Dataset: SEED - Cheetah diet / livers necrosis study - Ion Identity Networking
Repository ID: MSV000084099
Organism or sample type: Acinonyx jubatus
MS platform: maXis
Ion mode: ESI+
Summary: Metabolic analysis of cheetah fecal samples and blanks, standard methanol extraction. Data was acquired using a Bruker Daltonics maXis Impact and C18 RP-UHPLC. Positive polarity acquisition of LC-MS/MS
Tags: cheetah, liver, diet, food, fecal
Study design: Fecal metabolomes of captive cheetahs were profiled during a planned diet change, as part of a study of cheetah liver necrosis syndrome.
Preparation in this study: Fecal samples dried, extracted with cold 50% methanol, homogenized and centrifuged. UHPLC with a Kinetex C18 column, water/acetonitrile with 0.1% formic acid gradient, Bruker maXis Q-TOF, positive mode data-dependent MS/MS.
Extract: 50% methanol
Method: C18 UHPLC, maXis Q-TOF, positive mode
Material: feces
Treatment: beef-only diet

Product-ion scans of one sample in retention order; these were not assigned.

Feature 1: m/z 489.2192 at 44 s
strong (>30%): 223.072 195.076
medium (5-30%): 224.074 132.066 294.145 232.146 322.141 196.083 213.088 167.080
weak (<5%): 153.102 252.132 295.150 231.135 86.061 120.047 201.128

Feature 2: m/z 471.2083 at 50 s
strong (>30%): 223.072 195.078
medium (5-30%): 132.067 224.076 322.141 196.078 294.147 295.150
weak (<5%): 232.149

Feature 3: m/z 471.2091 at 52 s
strong (>30%): 223.072 195.077
medium (5-30%): 224.075 294.146 132.064 322.139 196.081 213.087
weak (<5%): 295.147 161.069 133.071

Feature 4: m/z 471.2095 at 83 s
strong (>30%): 223.072 195.076
medium (5-30%): 132.064 155.083 322.141 294.146 343.200 224.074 171.114 268.169 86.096 156.083

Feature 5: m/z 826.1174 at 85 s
strong (>30%): 622.028 188.072
medium (5-30%): 623.031 205.099
weak (<5%): 189.076 249.062

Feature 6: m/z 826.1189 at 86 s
strong (>30%): 622.029 188.070
medium (5-30%): 623.032 205.095 189.074

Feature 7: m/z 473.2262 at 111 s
strong (>30%): 223.072 195.077
medium (5-30%): 224.074 294.143 144.079 116.072 322.140 196.085
weak (<5%): 172.110 213.089 122.059 295.144 166.052 200.101 127.087 232.145 241.078 161.070

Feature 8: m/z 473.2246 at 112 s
strong (>30%): 223.072 195.077
medium (5-30%): 294.147 116.071 322.140 224.075 196.078 232.145
weak (<5%): 213.088

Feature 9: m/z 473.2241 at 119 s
strong (>30%): 223.072 195.077
medium (5-30%): 224.074 116.070 322.142 213.088 294.145 196.080 161.071
weak (<5%): 122.061 276.137 226.119 241.084 133.078 315.168

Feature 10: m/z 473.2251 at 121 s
strong (>30%): 223.072 195.077
medium (5-30%): 224.076 294.147 116.071 322.140
weak (<5%): 196.078 179.084 232.144

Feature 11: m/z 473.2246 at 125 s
strong (>30%): 223.072 195.077
medium (5-30%): 224.074 116.071 294.145 322.139 213.090
weak (<5%): 196.080 166.050 122.062

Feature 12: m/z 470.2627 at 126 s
strong (>30%): 223.072 195.077
medium (5-30%): 116.071 294.146 322.138 224.076
weak (<5%): 196.080 213.087 232.146

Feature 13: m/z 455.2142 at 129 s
strong (>30%): 223.072 195.077
medium (5-30%): 196.078 224.073 116.072 140.071 213.086 166.050 237.121 322.143
weak (<5%): 294.145 151.090 122.063 211.110

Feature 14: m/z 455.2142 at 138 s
strong (>30%): 223.072 195.076
medium (5-30%): 196.080 224.075 116.073 294.145 232.144 322.139 132.065
weak (<5%): 167.082 133.077 213.087

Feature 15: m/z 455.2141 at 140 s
strong (>30%): 223.072 195.077
medium (5-30%): 224.075 196.080 132.066 294.145 322.141
weak (<5%): 133.078 179.078 213.088 128.071

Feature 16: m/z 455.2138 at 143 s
strong (>30%): 223.072 195.077
medium (5-30%): 116.071 224.075 294.145 196.081
weak (<5%): 322.139 166.051

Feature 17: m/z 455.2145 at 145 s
strong (>30%): 223.072 195.077
medium (5-30%): 116.071 224.075 294.145 196.080 322.140
weak (<5%): 232.145 166.050 122.060

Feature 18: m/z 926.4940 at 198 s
strong (>30%): 426.236 926.495 614.314 738.417 398.239 582.326 739.420
medium (5-30%): 327.168 639.350 615.320 214.119 427.241 285.195 313.189 189.090 173.093 270.146 554.332

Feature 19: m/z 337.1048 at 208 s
strong (>30%): 120.081
medium (5-30%): 177.103 121.084 168.105 337.109 205.094 103.056 129.102 130.089
weak (<5%): 164.069 178.097 91.057 102.048

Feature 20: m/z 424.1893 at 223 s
strong (>30%): 180.102
medium (5-30%): 303.172 181.106 124.076

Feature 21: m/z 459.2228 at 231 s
strong (>30%): 180.102
medium (5-30%): 303.170 185.163 86.098 290.103 181.105 124.075 244.098 245.188 157.062
weak (<5%): 213.161 187.143 199.181 186.172

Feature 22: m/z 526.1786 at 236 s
strong (>30%): 503.163 485.153
medium (5-30%): 504.165 405.196 486.154 387.182 487.150 505.170
weak (<5%): 423.204 369.177

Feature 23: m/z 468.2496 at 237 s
strong (>30%): 344.173
medium (5-30%): 345.178 285.161 343.166 468.248
weak (<5%): 286.164 271.146 225.141

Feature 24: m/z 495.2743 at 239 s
strong (>30%): 370.259 495.272 126.022
medium (5-30%): 85.030 316.159 163.147 144.104 371.263 245.175 343.171 181.161 334.165 369.274 329.197 311.184 283.184 164.154 436.199

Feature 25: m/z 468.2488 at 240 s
strong (>30%): 344.173
medium (5-30%): 345.177 285.160 343.167 468.247
weak (<5%): 271.143 286.163 346.177

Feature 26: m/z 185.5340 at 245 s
strong (>30%): 174.026 165.020 156.015 152.063
medium (5-30%): 147.010 181.063 137.023 118.042 84.961 183.033 151.021 153.067

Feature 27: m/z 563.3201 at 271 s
strong (>30%): 563.319
medium (5-30%): 293.042 271.062
weak (<5%): 520.243 294.050 561.347 538.252 357.271 521.245 375.207 297.156 431.288

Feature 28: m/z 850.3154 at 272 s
strong (>30%): 464.283 465.286
medium (5-30%): 271.060 466.284 579.055 482.293
weak (<5%): 339.269 363.042 846.989 846.481

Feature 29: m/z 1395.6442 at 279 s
strong (>30%): 289.092 229.071
medium (5-30%): 169.050 439.357 457.369 290.096 127.039 421.350 163.061 109.028 187.061 458.374 211.062 615.386 440.362
weak (<5%): 230.073 145.051 291.095

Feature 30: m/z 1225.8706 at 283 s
strong (>30%): 373.275 355.264
medium (5-30%): 374.278 391.285 356.268 817.583 799.572 392.288 818.586
weak (<5%): 375.281 337.254 800.576

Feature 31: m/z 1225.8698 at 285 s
strong (>30%): 355.264 373.275
medium (5-30%): 374.278 391.286 356.267 799.567 817.583 357.271 818.587 337.253
weak (<5%): 392.289

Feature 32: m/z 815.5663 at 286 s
strong (>30%): 389.269 371.259 353.248 407.279
medium (5-30%): 372.262 390.272 355.263 354.252 335.237 373.273 408.283 356.266
weak (<5%): 391.278

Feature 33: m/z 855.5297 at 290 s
strong (>30%): 447.272 855.535
medium (5-30%): 448.277 465.279 445.260 483.267 432.281 431.275 484.270
weak (<5%): 466.293 431.221 373.278 355.256 837.520 389.271 485.265 446.252

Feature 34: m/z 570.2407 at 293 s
strong (>30%): 527.198 545.208 355.264 411.222 528.203
medium (5-30%): 509.191 393.210 429.235 447.240 373.274 356.268 546.214 529.202 491.179 412.228 510.190 148.003 465.257

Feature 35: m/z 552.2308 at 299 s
strong (>30%): 413.237 493.193 395.227 511.203 431.248
medium (5-30%): 414.240 494.196 396.229 512.205 411.219 432.250 495.194 393.211 509.187 355.269 549.336 527.195 415.242

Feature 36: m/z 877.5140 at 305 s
strong (>30%): 355.264 373.273 371.259
medium (5-30%): 389.268 309.260 353.248 356.265 407.277 395.259 391.280 374.274 337.253 357.280 390.273 429.262 335.241 354.244 163.061

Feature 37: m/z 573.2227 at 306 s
strong (>30%): 448.141 449.146
medium (5-30%): 166.087 450.152 283.059 284.063 451.155
weak (<5%): 573.223 291.173 164.920

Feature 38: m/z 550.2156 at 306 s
strong (>30%): 527.197 447.240 429.231 509.186 411.221 528.205
medium (5-30%): 448.246 413.233 529.213 511.202 493.191 510.190 412.226 395.227 545.205 494.198 430.237 547.326

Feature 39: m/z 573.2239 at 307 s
strong (>30%): 448.140 449.144
medium (5-30%): 166.087 283.060 450.151
weak (<5%): 284.061 164.919

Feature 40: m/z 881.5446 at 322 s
strong (>30%): 355.264 373.275 357.279
medium (5-30%): 356.267 374.278 358.283 339.270
weak (<5%): 391.284 337.253 375.283

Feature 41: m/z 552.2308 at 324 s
strong (>30%): 413.238 529.215 511.205 493.194 395.227 431.248
medium (5-30%): 512.206 414.241 547.225 396.230 530.221 494.197 513.209 432.248 449.260 357.281 495.191 415.238

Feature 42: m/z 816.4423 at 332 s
strong (>30%): 361.074
medium (5-30%): 355.264 418.217 427.217 343.066 481.370 362.079 299.077 335.028 441.372 373.280
weak (<5%): 423.362 269.063 379.088 395.049 221.190 141.019 418.716

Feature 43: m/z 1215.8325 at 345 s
strong (>30%): 823.539 824.543
medium (5-30%): 825.548 821.526 822.527

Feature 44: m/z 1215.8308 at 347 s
strong (>30%): 435.249 825.525 820.512 821.514 819.507 826.529
medium (5-30%): 436.255 822.521 823.521 413.268 827.536 824.507
weak (<5%): 838.526 437.255 1212.791

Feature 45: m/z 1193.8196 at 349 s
strong (>30%): 413.263 414.272
medium (5-30%): 803.541 804.548 431.279
weak (<5%): 416.281 415.280

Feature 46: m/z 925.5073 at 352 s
strong (>30%): 423.362 424.366 145.050
medium (5-30%): 405.353 141.019 127.040 217.195 163.061 203.180 406.357 567.405 922.010 599.394 201.164 189.164 159.030 177.164 365.321

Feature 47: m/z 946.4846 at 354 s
strong (>30%): 946.483 361.076
medium (5-30%): 343.063 533.341 437.194 875.485 531.324

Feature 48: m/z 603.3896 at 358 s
strong (>30%): 165.091 427.355
medium (5-30%): 151.076 205.122 428.358 175.075 577.346 166.096 231.135
weak (<5%): 191.109 217.087 189.089 601.358 81.072 355.266 293.101 373.270

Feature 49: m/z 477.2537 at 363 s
strong (>30%): 449.256 431.247 450.262
medium (5-30%): 413.237 432.250 467.268 395.227 396.239 414.242 451.259 433.251 468.265
weak (<5%): 435.237 357.276

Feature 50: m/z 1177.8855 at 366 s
strong (>30%): 357.280 358.283 375.290
medium (5-30%): 785.593 786.596 339.269 376.293 359.286 767.582
weak (<5%): 787.599 393.300

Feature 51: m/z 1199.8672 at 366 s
strong (>30%): 415.283
medium (5-30%): 416.286 807.575 433.293 808.578
weak (<5%): 417.290 434.297

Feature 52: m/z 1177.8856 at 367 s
strong (>30%): 357.280 358.283 375.290
medium (5-30%): 785.593 786.596 339.269 376.293 359.286
weak (<5%): 767.582 787.600 393.300 340.272

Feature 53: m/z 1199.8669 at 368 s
strong (>30%): 415.283
medium (5-30%): 416.286 807.574 433.293 413.267 808.577
weak (<5%): 417.290 414.271 434.297

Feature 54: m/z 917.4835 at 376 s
strong (>30%): 917.488
medium (5-30%): 917.401

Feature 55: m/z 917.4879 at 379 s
strong (>30%): 917.489
weak (<5%): 109.031

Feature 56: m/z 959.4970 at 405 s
strong (>30%): 959.497
medium (5-30%): 169.051

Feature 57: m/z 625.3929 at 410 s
strong (>30%): 622.029
medium (5-30%): 623.032 540.007 477.989
weak (<5%): 625.394 558.018 475.995

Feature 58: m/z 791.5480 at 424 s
strong (>30%): 451.273 433.264 791.547 415.251
medium (5-30%): 452.276 434.264 416.254 359.289 469.275 435.255
weak (<5%): 453.284

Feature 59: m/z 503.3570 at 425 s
strong (>30%): 503.356
medium (5-30%): 433.261 451.278 415.258
weak (<5%): 501.341

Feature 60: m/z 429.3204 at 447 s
strong (>30%): 429.320 311.294
medium (5-30%): 312.298 165.093
weak (<5%): 83.088
